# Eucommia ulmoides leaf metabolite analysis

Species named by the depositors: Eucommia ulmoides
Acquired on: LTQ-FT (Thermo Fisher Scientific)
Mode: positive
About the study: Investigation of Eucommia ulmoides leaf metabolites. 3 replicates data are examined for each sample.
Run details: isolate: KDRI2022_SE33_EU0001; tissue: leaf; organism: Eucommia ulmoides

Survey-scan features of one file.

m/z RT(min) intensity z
357.152 17.13 7.4e4 1
335.170 17.16 1.1e5 1
451.179 17.19 1.8e5 1
378.176 17.52 9.3e4 1
376.038 17.54 1.3e5 -
383.131 17.57 1.2e5 1
357.152 17.60 1.4e5 1
335.170 17.66 1.7e5 1
595.145 17.66 1.2e5 1
397.111 17.79 5.1e5 1
392.156 17.82 6.7e5 -
581.163 17.82 1.1e5 2
768.727 17.82 8.7e4 -
1142.346 17.82 8.2e4 2
955.287 17.82 7.5e4 1
392.145 17.87 1.1e5 -
749.215 18.04 1.5e6 1
392.155 18.04 7.3e5 1
750.241 18.04 4.8e5 1
397.100 18.04 1.1e5 1
766.278 18.04 9.3e4 1
249.748 18.04 8.0e4 -
749.250 18.08 1.3e7 1
376.132 18.08 1.3e5 1
537.182 18.08 1.3e5 1
213.076 18.08 1.0e5 -
771.233 18.26 3.6e5 1
581.163 18.26 1.6e5 2
376.038 18.26 1.6e5 -
768.226 18.26 1.3e5 2
709.293 18.26 1.0e5 1
1142.346 18.26 8.9e4 2
955.789 18.26 8.9e4 2
746.236 18.33 1.1e5 1
751.191 18.33 8.9e4 1
319.137 18.41 3.3e5 1
314.181 18.41 1.3e5 1
319.129 18.41 8.5e4 1
810.416 18.44 9.4e4 -
625.211 18.83 1.4e5 1
774.267 18.83 1.2e5 1
779.223 18.83 9.6e4 1
620.255 18.83 8.0e4 1
411.090 18.86 1.2e5 -
609.281 18.90 2.6e5 -
376.038 18.90 1.4e5 1
235.180 18.90 7.9e4 -
406.135 19.00 1.1e5 1
399.126 19.02 1.3e5 1
411.090 19.02 1.3e5 1
394.171 19.02 1.1e5 1
595.145 19.29 9.4e4 1
460.239 19.87 2.7e5 1
465.195 19.89 4.8e5 1
465.180 19.89 7.5e4 1
536.144 20.02 2.9e5 1
709.198 20.20 1.6e5 1
726.225 20.20 1.6e5 1
376.038 20.20 1.4e5 -
731.180 20.20 1.1e5 1
235.181 20.20 7.6e4 -
355.103 20.33 9.3e4 1
810.918 20.49 8.0e4 -
235.181 20.52 8.6e4 1
731.180 20.60 5.3e5 1
726.225 20.60 4.8e5 1
709.198 20.60 4.3e5 1
376.038 20.60 1.5e5 1
731.145 20.60 1.4e5 1
726.190 20.60 1.2e5 1
731.167 20.60 9.2e4 1
411.126 20.99 2.7e5 1
406.171 20.99 1.8e5 1
376.038 21.02 1.3e5 -
235.181 21.05 8.2e4 1
883.210 21.21 1.9e5 1
450.161 21.44 3.4e5 1
455.116 21.44 2.3e5 1
415.124 21.44 7.5e4 1
759.199 21.51 4.5e5 1
709.198 21.51 2.2e5 -
759.161 21.51 1.0e5 1
759.185 21.51 9.5e4 1
781.181 21.51 8.6e4 1
591.182 21.62 1.6e5 1
378.035 21.74 1.2e5 -
235.181 21.74 9.4e4 1
386.202 21.74 7.6e4 1
579.150 21.91 1.9e6 1
579.128 21.91 3.6e5 1
1157.294 21.91 1.9e5 1
1174.320 21.91 1.7e5 1
601.132 21.91 1.1e5 1
598.124 21.91 9.6e4 2
556.297 22.01 1.0e5 1
561.252 22.04 9.7e4 1
376.038 22.12 1.5e5 -
883.210 22.15 1.1e5 -
1155.278 22.15 1.1e5 1
235.181 22.15 7.8e4 1
515.178 22.40 9.9e4 2
661.271 22.43 1.6e6 1
353.121 22.43 8.7e5 1
348.166 22.43 7.1e5 1
683.253 22.43 6.1e5 1
661.260 22.43 2.6e5 1
661.242 22.43 2.4e5 1
353.112 22.43 1.9e5 1
353.118 22.43 1.5e5 1
587.294 22.43 1.5e5 1
683.222 22.43 1.4e5 1
348.157 22.43 1.4e5 1
683.241 22.43 1.1e5 1
313.128 22.43 8.7e4 -
680.245 22.43 8.0e4 2
845.183 22.66 1.3e5 1
845.200 22.70 7.2e5 1
845.152 22.70 2.0e5 1
867.182 22.70 1.5e5 1
360.129 22.73 1.5e5 1
376.038 22.73 1.3e5 -
365.084 22.77 1.0e5 1
773.215 22.94 2.0e5 1
778.278 22.97 3.1e5 1
783.233 22.97 1.9e5 1
725.230 22.97 9.0e4 1
627.156 23.08 2.3e5 1
376.038 23.08 1.3e5 1
579.150 23.17 7.8e5 1
579.127 23.17 1.1e5 1
845.199 23.23 1.5e5 1
344.134 23.25 1.5e5 1
376.038 23.28 1.6e5 1
716.277 23.30 1.8e5 1
395.131 23.33 5.6e5 1
767.260 23.36 1.9e5 1
395.127 23.36 8.3e4 1
767.275 23.39 9.1e5 1
390.176 23.39 6.0e5 1
762.319 23.39 2.8e5 1
767.235 23.39 2.0e5 1
745.292 23.39 1.7e5 1
395.121 23.39 1.4e5 1
390.166 23.39 1.0e5 1
439.158 23.39 1.0e5 -
665.206 23.39 7.6e4 1
439.158 23.45 1.1e5 -
778.277 23.57 8.4e4 1
867.199 23.66 2.3e5 1
376.038 23.71 1.4e5 -
867.215 23.77 7.5e5 1
1155.278 23.77 2.5e5 -
867.165 23.77 2.1e5 1
356.106 23.77 7.7e4 -
376.038 23.86 2.0e5 1
1156.282 23.86 1.8e5 1
235.181 23.86 1.0e5 1
377.084 23.89 2.6e5 1
420.187 23.89 2.3e5 1
779.238 23.89 8.9e4 1
372.129 23.95 3.0e5 -
726.225 23.95 1.5e5 1
732.184 23.95 1.3e5 -
355.103 23.98 2.2e6 1
645.182 23.98 7.3e5 1
645.154 23.98 1.1e5 1
705.191 24.11 1.1e5 1
291.086 24.14 7.5e5 1
291.080 24.14 2.1e5 1
291.084 24.14 1.5e5 1
432.150 24.14 1.1e5 1
253.071 24.14 8.9e4 1
705.204 24.17 1.2e6 1
415.124 24.17 9.0e5 1
415.112 24.17 1.7e5 1
705.170 24.17 1.6e5 1
829.224 24.17 1.3e5 1
829.195 24.17 1.1e5 1
851.223 24.17 9.6e4 1
846.268 24.17 8.3e4 1
355.103 24.20 2.6e6 1
291.087 24.20 7.0e5 1
829.241 24.20 5.7e5 1
355.094 24.20 5.0e5 1
791.202 24.20 2.1e5 1
769.220 24.20 1.5e5 1
253.071 24.20 9.7e4 1
415.119 24.20 9.1e4 1
786.247 24.24 2.1e5 -
377.085 24.27 2.7e5 -
713.157 24.29 8.0e5 1
713.143 24.29 1.3e5 1
713.123 24.29 1.3e5 1
731.145 24.29 9.8e4 1
356.107 24.32 2.3e5 -
731.180 24.34 4.3e5 -
377.085 24.34 2.7e5 -
376.038 24.34 1.7e5 1
725.230 24.34 7.6e4 1
867.215 24.36 1.6e5 1
761.251 24.45 1.6e5 1
778.278 24.45 1.5e5 1
783.233 24.45 1.3e5 1
235.180 24.45 8.6e4 -
425.142 24.56 1.5e5 -
556.239 24.75 5.7e5 1
561.195 24.75 5.2e5 1
1094.446 24.75 1.3e5 1
235.181 24.75 8.8e4 -
1099.402 24.75 8.4e4 1
556.218 24.75 8.1e4 1
359.149 24.78 9.8e4 -
789.247 24.83 9.7e4 1
376.038 24.86 1.5e5 1
713.157 24.86 1.5e5 1
579.150 24.89 4.0e5 1
538.286 24.99 1.3e6 1
543.242 24.99 8.0e5 1
1058.540 24.99 2.4e5 1
538.267 24.99 2.1e5 1
1063.495 24.99 1.8e5 1
521.260 24.99 1.7e5 1
543.222 24.99 1.2e5 1
1116.431 24.99 9.2e4 1
538.279 25.02 9.9e4 1
235.181 25.30 8.1e4 -
439.158 25.37 9.9e4 -
434.202 25.41 1.1e5 1
556.239 25.55 2.7e5 1
521.202 25.55 2.6e5 1
561.195 25.55 2.3e5 1
415.150 25.55 1.2e5 1
915.291 25.55 9.5e4 1
586.250 25.55 8.5e4 1
372.129 25.59 4.1e5 1
377.085 25.59 2.8e5 1
355.102 25.62 5.6e5 -
372.120 25.62 1.2e5 1
731.167 25.62 1.0e5 1
372.126 25.62 9.5e4 1
538.286 25.67 2.2e5 1
731.145 25.67 1.5e5 1
355.094 25.67 1.3e5 1
406.244 25.67 9.1e4 -
543.242 25.67 8.6e4 1
731.180 25.70 5.8e5 1
726.225 25.70 2.1e5 1
709.198 25.70 1.4e5 1
897.338 25.70 1.2e5 1
356.106 25.70 9.6e4 1
373.133 25.70 8.6e4 -
765.295 25.73 2.1e5 1
406.244 25.73 1.4e5 1
760.340 25.73 1.2e5 1
411.199 25.76 7.5e4 -
376.038 25.79 1.7e5 -
378.035 25.79 1.4e5 -
235.181 25.79 9.5e4 -
561.195 25.96 3.2e5 1
556.239 25.96 3.0e5 1
521.202 25.96 2.3e5 1
705.237 25.96 1.3e5 1
700.282 25.96 9.9e4 1
387.202 25.99 1.3e5 1
481.132 25.99 1.2e5 1
476.177 25.99 9.1e4 1
409.184 25.99 8.2e4 1
771.236 26.12 8.8e4 1
697.162 26.16 3.2e5 1
441.233 26.16 8.0e4 -
235.181 26.25 9.5e4 -
463.215 26.25 7.8e4 1
482.123 26.28 2.2e5 1
291.086 26.37 2.2e5 1
700.282 26.41 8.1e4 1
439.121 26.48 1.0e5 -
235.181 26.55 1.0e5 1
730.293 26.60 1.8e5 1
735.248 26.60 1.6e5 1
444.244 26.60 1.3e5 1
449.200 26.60 1.2e5 1
867.215 26.74 3.4e5 1
867.165 26.74 8.9e4 1
455.249 26.78 2.0e5 1
867.198 26.78 1.5e5 1
477.231 26.78 8.1e4 1
579.150 26.85 7.8e4 1
302.124 26.93 9.7e4 1
351.071 27.06 4.0e5 1
1155.278 27.06 1.9e5 1
351.063 27.06 1.0e5 1
376.038 27.09 1.9e5 1
235.181 27.09 9.0e4 -
235.181 27.18 1.0e5 1
765.259 27.21 1.9e5 1
760.303 27.21 1.7e5 1
376.038 27.28 1.6e5 -
743.204 27.66 1.8e5 1
235.181 27.70 9.7e4 1
376.038 27.73 1.7e5 1
810.417 27.77 9.4e4 2
556.239 27.86 8.1e4 1
561.194 27.89 1.1e5 1
579.150 28.05 6.6e5 1
579.128 28.05 9.9e4 1
235.181 28.11 7.8e4 1
376.038 28.14 1.6e5 -
235.181 28.23 7.8e4 -
741.183 28.48 1.3e5 -
235.181 28.51 9.8e4 1
591.205 28.55 2.1e5 1
551.213 28.55 1.8e5 1
586.250 28.58 1.8e5 1
235.181 28.61 8.7e4 -
376.038 28.73 1.8e5 -
616.261 28.73 1.4e5 1
621.216 28.73 1.3e5 1
713.157 28.73 9.0e4 1
376.038 29.00 1.6e5 -
538.286 29.00 1.1e5 1
347.168 29.10 1.2e5 1
597.145 29.22 8.5e5 1
619.127 29.22 2.9e5 1
597.122 29.22 1.5e5 1
611.161 29.41 1.0e5 1
829.241 29.50 2.2e5 1
846.268 29.50 1.7e5 1
851.223 29.50 1.2e5 1
235.181 29.66 8.5e4 1
376.038 29.73 2.0e5 1
729.276 29.81 2.0e5 1
931.322 29.84 1.6e5 1
926.367 29.84 1.5e5 1
235.181 29.84 1.0e5 -
469.265 30.04 9.2e4 -
567.098 30.04 7.5e4 1
599.198 30.11 3.7e5 1
621.180 30.11 1.3e5 1
522.291 30.14 1.2e5 1
235.181 30.14 9.8e4 1
527.247 30.14 8.3e4 1
683.115 30.28 2.4e5 1
705.129 30.28 1.5e5 1
611.161 30.31 1.7e6 1
683.146 30.31 1.0e6 1
611.136 30.31 3.1e5 1
633.143 30.31 2.9e5 1
683.134 30.31 1.7e5 1
846.268 30.39 7.5e4 1
769.220 30.41 1.3e5 1
235.181 30.41 8.5e4 1
524.307 30.44 1.3e5 1
507.280 30.44 1.3e5 1
376.038 30.47 1.7e5 1
235.180 30.47 1.0e5 1
529.262 30.47 9.1e4 1
543.184 30.58 1.0e5 -
829.352 30.58 9.4e4 1
503.192 30.61 2.2e5 1
538.229 30.61 1.3e5 1
579.150 30.61 8.8e4 1
829.241 30.68 1.3e5 1
851.223 30.68 8.9e4 1
846.268 30.72 1.7e5 1
811.231 30.72 7.8e4 1
360.144 30.87 1.3e5 1
1043.389 30.91 2.0e6 1
1043.317 30.91 3.1e5 1
1043.361 30.91 2.8e5 1
1065.343 30.91 1.1e5 1
522.198 30.94 4.8e6 1
522.179 30.94 9.6e5 1
522.190 30.94 6.9e5 1
1065.372 30.94 3.7e5 1
1060.416 30.94 2.2e5 1
539.224 30.94 1.7e5 1
541.171 30.94 1.2e5 2
1043.426 30.94 1.2e5 1
235.181 30.94 1.2e5 1
544.159 30.94 8.1e4 1
544.179 30.98 4.5e5 1
801.767 30.98 1.0e5 2
376.038 31.02 2.0e5 1
1028.472 31.02 1.5e5 1
1045.498 31.05 8.3e4 1
507.280 31.09 5.0e5 1
524.307 31.09 3.9e5 1
529.262 31.09 3.5e5 1
683.146 31.13 1.7e5 1
581.151 31.37 2.4e5 1
524.213 31.42 1.4e5 1
235.180 31.46 8.9e4 -
505.265 31.68 6.8e5 1
527.247 31.68 3.3e5 1
505.248 31.68 1.1e5 1
505.258 31.68 8.6e4 1
561.208 31.74 7.5e5 1
583.190 31.74 1.5e5 1
561.187 31.74 9.9e4 1
503.249 31.77 7.8e4 1
